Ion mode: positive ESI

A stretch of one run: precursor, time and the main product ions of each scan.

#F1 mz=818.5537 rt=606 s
[818.5517] 999
[816.8951] 108
[816.7322] 29
[816.5675] 67
[816.4038] 42
[814.5475] 39
[814.2163] 80
[798.8477] 40
[785.2297] 30
[783.5204] 35
[706.4907] 52
[706.1415] 64
[694.4667] 36
[598.3924] 35
[554.8766] 54
[491.3447] 32
[447.3163] 31
[402.2643] 36
[387.2379] 32
[305.8711] 30
[298.2552] 36
[273.1807] 45
[175.1378] 31
[157.1186] 41
[117.0904] 48

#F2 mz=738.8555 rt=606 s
[738.8467] 256
[736.8321] 187
[736.7250] 132
[736.5103] 352
[736.1752] 602
[735.8345] 776
[735.5040] 999
[735.1595] 192
[725.5047] 100
[721.4808] 109
[547.3420] 96
[525.3506] 109
[491.3271] 98
[447.2868] 178
[339.8984] 103
[308.8790] 174
[266.8404] 109
[244.1685] 243
[190.1307] 94
[186.1223] 147
[175.1316] 154
[99.0823] 134

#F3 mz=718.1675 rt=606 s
[716.4869] 914
[716.1490] 564
[715.8160] 774
[715.4719] 999
[714.9684] 161
[714.7404] 193
[695.4200] 131
[682.4534] 140
[663.4574] 318
[605.4169] 155
[582.3691] 205
[564.3683] 158
[561.3624] 143
[519.3456] 166
[503.3119] 146
[495.2545] 149
[467.3179] 219
[447.2879] 225
[438.2877] 202
[408.2378] 143
[381.2480] 149
[325.2168] 161
[306.2079] 143
[305.8696] 254
[286.8524] 155
[273.1865] 178
[215.1450] 237
[157.1206] 169
[115.0741] 134
[99.0794] 324
[87.0449] 161

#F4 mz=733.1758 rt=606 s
[731.5206] 159
[731.4478] 200
[731.1733] 300
[731.0303] 148
[730.8169] 307
[730.4928] 999
[730.1580] 472
[729.8203] 148
[729.4818] 141
[706.8083] 200
[706.4846] 218
[563.3722] 229
[554.3702] 209
[548.3716] 136
[547.3604] 202
[525.8646] 168
[525.3531] 157
[517.8365] 175
[438.7936] 195
[438.2834] 275
[431.7747] 157
[431.2791] 204
[402.2630] 136
[389.2497] 161
[340.2273] 134
[325.2190] 150
[306.2112] 213
[301.1983] 318
[262.8353] 161
[247.8284] 522
[243.1567] 145
[233.1749] 250
[157.1217] 175
[117.0895] 281
[101.0955] 186
[99.0802] 277

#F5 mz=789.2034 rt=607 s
[789.2063] 999
[787.5479] 181
[787.2000] 89
[785.5402] 247
[785.2009] 195
[784.5613] 39
[770.1909] 46
[769.5198] 60
[755.1819] 41
[749.2604] 36
[744.2429] 39
[740.1691] 85
[735.8528] 65
[735.4910] 36
[689.2225] 43
[677.9465] 45
[675.8655] 36
[661.4362] 36
[513.1421] 42
[495.2611] 36
[461.2698] 40
[360.2423] 37
[157.1213] 43
[124.0861] 78
[117.0863] 42

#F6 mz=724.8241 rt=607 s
[724.8239] 210
[723.2922] 36
[722.8376] 33
[722.4984] 53
[722.2164] 30
[722.1588] 111
[721.9655] 21
[721.8287] 233
[721.4924] 616
[721.1555] 613
[720.8257] 165
[706.1503] 49
[687.4503] 33
[687.4348] 26
[686.4393] 383
[685.4349] 999
[664.4568] 71
[663.4501] 88
[607.3873] 36
[552.3362] 26
[551.3278] 55
[525.3462] 19
[496.2668] 18
[495.2779] 22
[439.2067] 49
[438.2855] 33
[244.1689] 27
[186.1227] 20
[115.0756] 34
[99.0817] 19

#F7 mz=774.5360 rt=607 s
[774.5305] 721
[772.8676] 83
[772.7592] 59
[772.1788] 82
[771.5457] 89
[771.4647] 70
[771.1899] 106
[770.8594] 438
[770.5222] 999
[770.1919] 281
[755.6377] 60
[755.5328] 80
[755.4973] 57
[755.1957] 63
[754.8397] 74
[754.5367] 56
[721.1569] 192
[720.8316] 68
[706.1671] 79
[706.0903] 60
[665.4354] 59
[649.4088] 73
[633.9074] 70
[567.8813] 54
[562.3710] 86
[539.8423] 82
[538.3625] 70
[449.6599] 57
[439.0490] 67
[264.1823] 65
[117.0889] 103
[99.0801] 100

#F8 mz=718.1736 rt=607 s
[716.4844] 685
[716.1476] 828
[715.8118] 706
[715.4808] 999
[714.9774] 289
[714.7169] 271
[700.4222] 153
[697.1672] 150
[663.4420] 339
[642.6639] 189
[605.9030] 178
[603.3853] 143
[576.3837] 136
[563.3697] 168
[546.3487] 150
[525.3474] 210
[524.3425] 168
[496.3337] 507
[495.3224] 257
[467.8102] 178
[440.2094] 264
[439.2997] 182
[423.2766] 143
[421.2741] 143
[408.2504] 353
[387.2375] 164
[383.1441] 139
[375.2379] 157
[324.8844] 171
[273.1862] 139
[267.1790] 171
[247.1583] 164
[227.8099] 143
[117.0884] 168
[81.0334] 164

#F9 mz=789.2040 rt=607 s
[789.2043] 999
[787.5416] 30
[787.2122] 74
[787.0500] 36
[786.3694] 56
[785.8672] 49
[785.5329] 147
[785.3474] 27
[785.2017] 274
[785.1380] 39
[770.1853] 60
[768.7358] 32
[763.8021] 29
[749.7055] 28
[741.1677] 31
[740.5006] 43
[735.8226] 33
[723.4689] 28
[708.4645] 28
[706.1864] 29
[627.9151] 33
[540.3430] 27
[438.2805] 33
[403.2868] 28
[339.9021] 29
[255.0833] 27
[251.1541] 34
[215.1443] 32
[189.0674] 28
[125.0793] 40
[124.0861] 113

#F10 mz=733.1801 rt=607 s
[731.5002] 471
[730.8268] 377
[730.5504] 137
[730.4910] 999
[730.1627] 271
[707.4895] 220
[706.8128] 203
[706.4809] 191
[677.4332] 128
[583.3975] 123
[518.8482] 143
[518.3491] 151
[505.3309] 128
[489.3141] 268
[468.3190] 120
[467.8189] 157
[467.3086] 194
[447.2916] 123
[438.2916] 194
[431.6956] 120
[431.2736] 171
[411.2903] 157
[409.2587] 254
[408.2608] 137
[389.2517] 163
[359.2357] 231
[342.2169] 123
[261.8379] 183
[206.1404] 205
[186.0997] 111
[157.1176] 140
[117.0885] 180
[115.0745] 143
[101.0945] 268
[99.0787] 166
[81.0317] 220

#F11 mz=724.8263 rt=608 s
[724.8217] 546
[722.4813] 47
[722.1621] 150
[721.8295] 475
[721.4928] 917
[721.1614] 875
[720.8230] 245
[706.8092] 75
[706.4793] 102
[706.1558] 115
[687.4342] 64
[686.4431] 462
[685.4377] 999
[679.4625] 38
[664.4544] 96
[663.4579] 81
[607.3987] 42
[561.3746] 39
[551.3302] 48
[495.2626] 37
[447.2902] 45
[383.1377] 41
[267.1737] 37
[215.1496] 49
[186.1234] 62
[117.0909] 60
[108.0868] 41
[81.0322] 46

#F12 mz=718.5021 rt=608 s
[716.5765] 173
[716.4835] 987
[716.1469] 938
[715.8137] 999
[715.7217] 161
[715.4865] 868
[714.4841] 207
[679.4607] 261
[663.4503] 269
[607.3859] 204
[561.3530] 215
[554.3696] 173
[551.3368] 288
[525.8524] 165
[525.3513] 227
[525.3315] 184
[496.3275] 353
[495.3508] 184
[467.8135] 196
[467.3001] 288
[438.7910] 246
[409.7725] 200
[409.2600] 277
[389.2444] 204
[363.9190] 280
[305.8747] 207
[302.7139] 204
[273.1933] 161
[247.8305] 200
[233.1699] 300
[215.1470] 246
[186.1241] 173
[118.0927] 230
[101.0947] 288

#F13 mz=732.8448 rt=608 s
[731.1477] 390
[730.8200] 822
[730.5545] 259
[730.4900] 999
[730.1453] 654
[729.8083] 458
[729.4877] 304
[707.4976] 417
[707.1725] 222
[706.8120] 849
[706.4879] 443
[688.4526] 274
[634.4269] 252
[547.8589] 263
[525.8432] 503
[496.3263] 229
[467.3116] 334
[438.2859] 691
[431.2760] 421
[409.2645] 406
[380.2425] 342
[371.2444] 346
[364.2386] 218
[339.8892] 390
[325.2128] 255
[305.8692] 559
[286.8597] 293
[262.8403] 240
[248.1628] 229
[247.8274] 958
[215.1430] 511
[166.1302] 255
[157.1263] 218
[117.0901] 661
[101.0940] 267
[99.0783] 304

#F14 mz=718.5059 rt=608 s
[716.4906] 337
[716.1520] 999
[715.8130] 918
[715.4818] 374
[714.9885] 129
[714.7228] 127
[710.6368] 118
[703.9731] 118
[679.4556] 194
[583.4155] 110
[583.3812] 118
[555.9124] 108
[553.3547] 137
[523.3205] 116
[506.3355] 113
[496.8333] 156
[496.3298] 189
[467.8129] 121
[447.3046] 124
[429.2834] 121
[389.2524] 108
[381.2452] 121
[380.2405] 145
[342.2152] 145
[331.2043] 102
[328.0755] 124
[267.1741] 159
[244.1605] 143
[227.8109] 154
[175.1344] 118
[87.0427] 156

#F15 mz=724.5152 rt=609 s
[724.5228] 82
[722.4958] 127
[722.1627] 147
[721.9706] 88
[721.8290] 344
[721.4938] 801
[721.1591] 999
[721.0982] 51
[720.8246] 721
[706.8153] 96
[706.4735] 61
[706.1476] 97
[686.4427] 391
[685.4360] 877
[679.4465] 84
[663.4703] 45
[661.4505] 49
[563.3860] 48
[551.3237] 41
[505.3379] 50
[175.1306] 70
[117.0938] 45
[115.0758] 38
[99.0802] 39
[87.0456] 45

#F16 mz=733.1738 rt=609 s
[731.4966] 447
[731.1580] 440
[730.8245] 546
[730.4915] 635
[730.1512] 999
[729.4955] 294
[706.8082] 204
[689.4451] 214
[621.4185] 278
[604.3984] 198
[547.3633] 191
[525.8506] 246
[525.3388] 223
[518.3412] 345
[505.3354] 287
[503.3358] 188
[496.8223] 207
[496.3258] 303
[489.3238] 399
[488.3129] 345
[467.3090] 239
[447.2937] 191
[402.7655] 207
[389.2499] 223
[340.2312] 182
[331.2135] 191
[305.8729] 361
[287.1883] 259
[267.1763] 683
[247.8353] 236
[223.8117] 188
[176.1364] 179
[175.1309] 230
[117.0921] 249
[101.0952] 198

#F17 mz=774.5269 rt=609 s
[774.5293] 999
[772.9689] 52
[772.8625] 90
[772.5327] 153
[771.5069] 113
[771.1950] 137
[771.0651] 50
[770.8604] 190
[770.7480] 47
[770.5350] 320
[770.1873] 181
[759.5256] 47
[755.5237] 45
[755.1826] 134
[754.8486] 176
[725.5023] 70
[721.1683] 115
[720.8162] 46
[715.4685] 59
[706.0521] 47
[673.1358] 44
[641.4380] 59
[625.3984] 44
[583.3807] 41
[563.3807] 51
[543.8376] 46
[466.6565] 50
[460.2853] 66
[307.8693] 40
[305.8859] 50
[259.1757] 51
[234.8963] 44

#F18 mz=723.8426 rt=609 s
[722.1619] 173
[721.9880] 39
[721.8237] 255
[721.4928] 649
[721.2999] 52
[721.1580] 999
[720.8214] 717
[720.6452] 31
[707.4475] 33
[706.4853] 50
[706.1669] 95
[687.4359] 34
[686.4405] 151
[685.4354] 542
[685.3664] 45
[679.4694] 54
[663.4509] 86
[525.8489] 32
[495.2648] 41
[401.2583] 32
[389.2431] 35
[267.1805] 37
[215.1535] 32
[157.1279] 40
[149.0022] 32
[99.0828] 32

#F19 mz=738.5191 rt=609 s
[738.5112] 725
[736.7415] 238
[736.5016] 391
[736.1694] 818
[735.9872] 181
[735.8333] 999
[735.5514] 210
[735.4999] 516
[735.2984] 193
[735.1819] 258
[733.1772] 266
[706.8763] 193
[679.4495] 282
[665.4445] 246
[621.4304] 185
[525.3550] 193
[505.3284] 258
[491.3212] 282
[445.2819] 286
[429.2847] 181
[243.1625] 230
[233.1736] 185
[175.1323] 254
[117.0912] 238
[81.0296] 181

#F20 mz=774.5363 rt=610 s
[774.5292] 999
[772.8842] 109
[772.7052] 59
[772.5439] 119
[771.1998] 152
[771.0374] 79
[770.8549] 192
[770.5288] 408
[770.4093] 41
[770.1884] 212
[767.5049] 40
[755.8542] 42
[755.5183] 101
[755.1870] 43
[754.8461] 162
[721.5101] 60
[721.1599] 65
[620.4055] 43
[402.7594] 51
[322.2191] 42
[321.2234] 43
[186.1240] 76
[175.1405] 56
[157.1254] 70
[117.0899] 47
[103.0754] 45

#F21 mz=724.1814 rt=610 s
[724.1788] 83
[722.5985] 50
[722.4769] 85
[722.1622] 212
[721.9731] 52
[721.8282] 471
[721.4969] 861
[721.1597] 999
[720.8254] 906
[706.8217] 59
[706.5071] 54
[706.4738] 52
[706.1428] 91
[686.4396] 129
[685.4359] 615
[679.4608] 71
[663.4574] 60
[525.3408] 55
[495.2993] 66
[371.2451] 70
[251.1838] 50
[186.1222] 50
[117.0908] 60
[81.0306] 46

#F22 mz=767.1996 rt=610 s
[767.2062] 304
[765.6401] 193
[765.5789] 216
[765.5171] 999
[765.1942] 216
[764.8383] 502
[764.5136] 686
[764.1797] 525
[763.5247] 189
[749.5047] 175
[740.5142] 230
[740.1796] 230
[737.4995] 203
[723.5089] 184
[706.8132] 327
[665.4331] 189
[651.4213] 166
[540.8625] 189
[505.3514] 157
[460.2992] 157
[345.1921] 166
[337.2315] 193
[301.8679] 180
[291.0086] 166
[139.0739] 157
[101.0923] 276
[101.0702] 677

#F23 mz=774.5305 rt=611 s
[774.5294] 999
[772.8716] 38
[772.6239] 31
[772.5392] 96
[772.2169] 28
[771.8798] 34
[771.5754] 57
[771.1798] 33
[770.8598] 209
[770.6453] 27
[770.5333] 168
[770.2220] 44
[770.1884] 40
[770.0776] 31
[768.5182] 29
[756.1852] 41
[755.5104] 30
[755.1820] 111
[754.8419] 79
[740.8383] 40
[721.4920] 34
[720.8290] 55
[665.4412] 29
[327.1183] 35
[314.1822] 27
[215.1541] 33
[197.1124] 33
[186.1251] 45
[175.1313] 38
[173.0789] 27
[99.0778] 40

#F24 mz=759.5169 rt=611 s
[759.5093] 233
[757.8593] 46
[757.5422] 43
[757.2070] 35
[757.0000] 67
[756.8436] 85
[756.5392] 107
[756.1865] 296
[756.0291] 105
[755.8506] 739
[755.5145] 999
[755.1823] 155
[753.4916] 40
[741.1595] 55
[740.8392] 64
[740.5044] 67
[740.1723] 145
[714.2393] 30
[707.1711] 44
[706.8186] 107
[706.4849] 148
[706.1480] 141
[640.4186] 31
[603.4186] 40
[546.8832] 42
[447.2909] 43
[445.2798] 37
[400.9425] 33
[282.1897] 30
[253.1584] 35
[233.8095] 31
[101.0959] 38
[101.0688] 58

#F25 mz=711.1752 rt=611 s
[709.5463] 126
[709.4825] 367
[709.1617] 117
[708.8293] 169
[708.4810] 140
[708.1655] 152
[707.8180] 344
[707.4838] 999
[707.1543] 548
[706.8424] 136
[693.8148] 126
[631.1823] 107
[622.4746] 130
[554.3746] 149
[547.3628] 266
[545.3816] 114
[445.2975] 117
[423.2926] 114
[409.2119] 117
[336.7103] 130
[273.1756] 117
[233.1760] 114
[233.0750] 140
[206.1366] 185
[193.1330] 107
[175.1306] 146
[157.1127] 110
[156.0966] 110

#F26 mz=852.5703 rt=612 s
[852.5757] 999
[850.1144] 91
[850.0650] 100
[849.6325] 131
[849.2341] 159
[848.5802] 114
[848.2510] 159
[840.0757] 77
[833.2233] 100
[799.1577] 80
[794.5165] 88
[774.8549] 83
[765.0317] 71
[756.1898] 74
[755.8062] 102
[740.1420] 91
[735.5153] 74
[726.1740] 185
[706.8373] 94
[687.0725] 94
[683.3895] 97
[656.1905] 80
[619.3934] 83
[597.8942] 88
[561.3548] 100
[437.2596] 100
[267.1251] 74
[202.8926] 77
[87.0486] 91

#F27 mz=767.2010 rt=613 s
[765.6325] 507
[765.5132] 443
[765.1863] 310
[764.8483] 886
[764.5212] 999
[764.1760] 782
[762.8698] 221
[741.5074] 256
[741.1705] 330
[740.8438] 256
[740.5082] 517
[726.5099] 310
[725.8183] 207
[724.4956] 236
[722.4849] 182
[717.7551] 182
[707.1777] 305
[627.4205] 226
[561.3557] 187
[511.3332] 177
[505.3291] 315
[505.3027] 226
[489.3250] 217
[470.3077] 172
[467.3099] 172
[431.2729] 177
[322.2088] 192
[293.2097] 202
[233.1735] 261
[179.1177] 187
[175.1324] 251
[117.0879] 197
[101.0741] 212

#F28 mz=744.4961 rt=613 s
[744.5068] 90
[742.9890] 24
[742.4929] 20
[742.1769] 32
[742.0233] 25
[741.9711] 21
[741.8417] 77
[741.6096] 38
[741.5130] 340
[741.4042] 30
[741.1757] 820
[741.0464] 28
[740.9379] 27
[740.8403] 999
[740.7185] 32
[740.5930] 37
[740.5063] 811
[740.1835] 54
[739.8227] 26
[735.0592] 21
[726.2487] 36
[726.1420] 31
[725.8232] 71
[725.4976] 44
[621.4206] 23
[438.7966] 21
[438.2851] 22
[431.2672] 24
[424.7711] 31
[309.1646] 29
[257.8246] 24
[244.1574] 20
[233.1733] 27

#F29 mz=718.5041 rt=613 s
[716.8274] 356
[716.4865] 624
[716.1491] 798
[715.8234] 999
[715.4749] 718
[715.2390] 366
[714.9696] 741
[714.4612] 366
[554.8735] 361
[545.3625] 319
[526.3564] 310
[525.3444] 642
[505.3310] 431
[496.8246] 549
[496.3296] 642
[467.8121] 324
[467.3029] 891
[466.8012] 333
[447.2992] 563
[438.7830] 347
[438.2886] 605
[409.7639] 347
[409.2613] 779
[389.2523] 694
[380.2435] 478
[325.2178] 676
[305.8725] 328
[267.1783] 530
[247.8317] 971
[233.1697] 342
[215.1451] 314
[157.1212] 633
[117.0912] 492
[99.0827] 366
[87.0414] 356
[81.0307] 324

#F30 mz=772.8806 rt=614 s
[772.8879] 61
[771.1957] 115
[771.0583] 100
[770.8642] 88
[770.5311] 321
[770.1888] 505
[770.0204] 40
[769.8601] 999
[769.7648] 41
[769.5274] 542
[769.1955] 127
[768.8572] 121
[754.8441] 110
[740.8433] 60
[726.3680] 42
[726.1637] 61
[679.4603] 52
[667.2028] 40
[563.3669] 42
[545.8732] 44
[505.3348] 61
[409.2549] 62
[372.2345] 49
[331.7352] 47
[303.1970] 61
[235.1650] 41
[233.1834] 44
[99.0798] 66

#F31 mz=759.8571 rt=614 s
[759.8519] 999
[758.1235] 96
[758.0425] 44
[757.8760] 89
[757.5320] 77
[756.8572] 47
[756.5340] 245
[756.1821] 300
[756.0332] 67
[755.8513] 225
[755.5197] 118
[741.1647] 61
[740.9829] 54
[740.8362] 96
[740.5071] 138
[740.1714] 150
[706.8125] 82
[706.4950] 72
[706.1499] 109
[681.4295] 52
[679.4515] 47
[567.3769] 46
[431.2714] 42
[366.2319] 44
[305.8756] 58
[273.1894] 95
[157.1127] 43
[101.0963] 54
[101.0749] 71

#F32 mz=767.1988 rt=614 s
[765.5026] 325
[765.1886] 275
[764.8429] 982
[764.5146] 575
[764.2105] 325
[764.1632] 358
[763.5244] 533
[747.6380] 283
[741.1899] 500
[740.5071] 999
[737.5102] 266
[736.4633] 283
[726.1536] 591
[725.8867] 316
[725.5139] 275
[707.4864] 283
[641.4232] 325
[554.3706] 366
[434.7987] 300
[390.2569] 300
[366.2307] 275
[342.2209] 383
[322.2034] 366
[282.1871] 533
[275.8692] 275
[258.1756] 475
[219.1360] 300
[206.1405] 425
[153.1354] 275
[117.0880] 300

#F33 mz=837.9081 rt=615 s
[837.9043] 999
[836.2990] 94
[836.2729] 81
[834.9021] 177
[834.2264] 183
[834.1185] 81
[833.9104] 299
[833.5748] 162
[833.5419] 185
[833.4357] 94
[828.4626] 96
[818.8776] 122
[818.5394] 117
[789.1962] 94
[782.5500] 84
[753.6337] 81
[740.1790] 84
[726.1430] 122
[646.7263] 104
[489.2997] 71
[467.3068] 76
[410.2729] 71
[331.2133] 74
[286.8594] 91
[273.9923] 74
[174.0091] 76
[173.0816] 170
[99.0802] 99

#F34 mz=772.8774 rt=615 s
[772.8718] 173
[771.1920] 106
[770.8565] 186
[770.5344] 334
[770.1940] 559
[769.9517] 79
[769.8616] 999
[769.6863] 60
[769.5179] 443
[769.1824] 129
[769.0658] 65
[768.8578] 128
[766.7115] 59
[766.4395] 64
[756.1581] 81
[755.8569] 91
[740.4670] 79
[729.9822] 59
[726.5759] 59
[725.8427] 136
[714.8361] 60
[706.8184] 67
[674.7539] 65
[663.4459] 64
[621.4025] 60
[497.8311] 64
[352.2031] 57
[345.8992] 69
[291.2216] 102
[215.1445] 84
[102.0956] 74
[99.0799] 72

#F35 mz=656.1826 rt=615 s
[654.4705] 345
[653.8385] 248
[653.6808] 292
[653.6266] 309
[653.4625] 999
[653.1830] 221
[653.1409] 301
[652.9544] 318
[652.6837] 822
[652.4651] 318
[652.4376] 274
[652.1983] 256
[634.1302] 248
[628.4875] 256
[589.4785] 221
[585.6458] 309
[524.3425] 230
[470.3106] 212
[401.9220] 318
[332.9716] 221
[331.6881] 274
[329.2169] 407
[311.2888] 239
[293.0325] 265
[272.1550] 221
[261.1751] 265
[244.0871] 221
[197.0860] 301
[175.1326] 203
[166.1304] 230
[117.9589] 212

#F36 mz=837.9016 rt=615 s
[837.8994] 999
[836.0576] 57
[835.5692] 71
[834.5935] 97
[834.5477] 113
[834.2336] 87
[833.8900] 168
[833.5611] 110
[830.0817] 56
[818.8854] 68
[818.2271] 164
[806.7744] 52
[788.8531] 49
[784.2008] 57
[776.2961] 47
[776.0001] 50
[750.4476] 71
[725.8335] 55
[584.2714] 49
[399.2703] 49
[389.2551] 53
[383.2603] 50
[332.2126] 50
[264.1856] 47
[233.1756] 49
[173.0856] 53

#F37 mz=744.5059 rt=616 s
[744.5063] 185
[741.9915] 24
[741.9232] 44
[741.8412] 36
[741.5080] 310
[741.1771] 559
[741.0042] 22
[740.8419] 999
[740.5051] 658
[740.2756] 34
[740.1797] 73
[726.8540] 21
[726.6807] 21
[726.1833] 60
[725.8334] 128
[725.5024] 82
[698.4601] 20
[695.4980] 20
[691.4447] 22
[690.9745] 27
[655.9444] 20
[445.2827] 22
[321.1878] 19
[271.1488] 27
[257.1570] 24
[219.1449] 22
[215.1263] 26
[175.1338] 32
[101.0938] 19

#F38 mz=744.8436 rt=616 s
[744.8452] 379
[742.8467] 55
[742.5452] 56
[742.1854] 57
[742.0558] 43
[741.9778] 53
[741.8417] 104
[741.5714] 38
[741.5045] 325
[741.2686] 40
[741.1766] 999
[741.0517] 62
[740.8407] 738
[740.5042] 196
[740.1965] 52
[726.8341] 50
[726.4999] 65
[726.1740] 75
[725.8302] 212
[725.5067] 108
[725.1804] 42
[707.4887] 44
[598.3864] 39
[569.3791] 43
[565.3148] 43
[511.3327] 53
[503.3115] 65
[380.2498] 38
[375.2381] 39
[315.1891] 51
[313.1965] 45
[257.1604] 50
[233.1716] 38
[214.1360] 52
[157.1183] 66
[87.0453] 49

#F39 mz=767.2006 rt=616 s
[765.5281] 992
[765.1781] 316
[764.8619] 353
[764.5083] 771
[764.1865] 999
[763.8495] 698
[763.7664] 250
[763.5151] 507
[761.8915] 242
[750.5165] 287
[740.5189] 551
[726.1623] 397
[725.4853] 698
[722.4744] 257
[712.5030] 242
[679.4536] 279
[634.4201] 441
[598.9120] 264
[555.3789] 309
[524.3415] 426
[512.3517] 242
[482.8272] 294
[445.2807] 242
[438.2891] 360
[419.2739] 345
[408.9507] 301
[402.2545] 301
[389.2420] 323
[258.1652] 250
[186.1185] 242
[175.1341] 316
[144.0687] 257

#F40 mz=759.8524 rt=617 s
[759.8534] 999
[758.3211] 29
[758.1945] 34
[757.8629] 36
[757.6219] 63
[757.5417] 22
[756.6166] 26
[756.5089] 65
[756.1672] 60
[756.0389] 48
[755.8384] 76
[755.5082] 22
[741.1688] 21
[740.8406] 62
[740.4990] 55
[740.1619] 60
[735.1591] 22
[725.0225] 19
[706.4802] 20
[589.4958] 19
[467.3036] 30
[364.2511] 30
[331.1999] 25
[291.8657] 22
[117.0875] 22
[108.0863] 30
[81.0317] 21
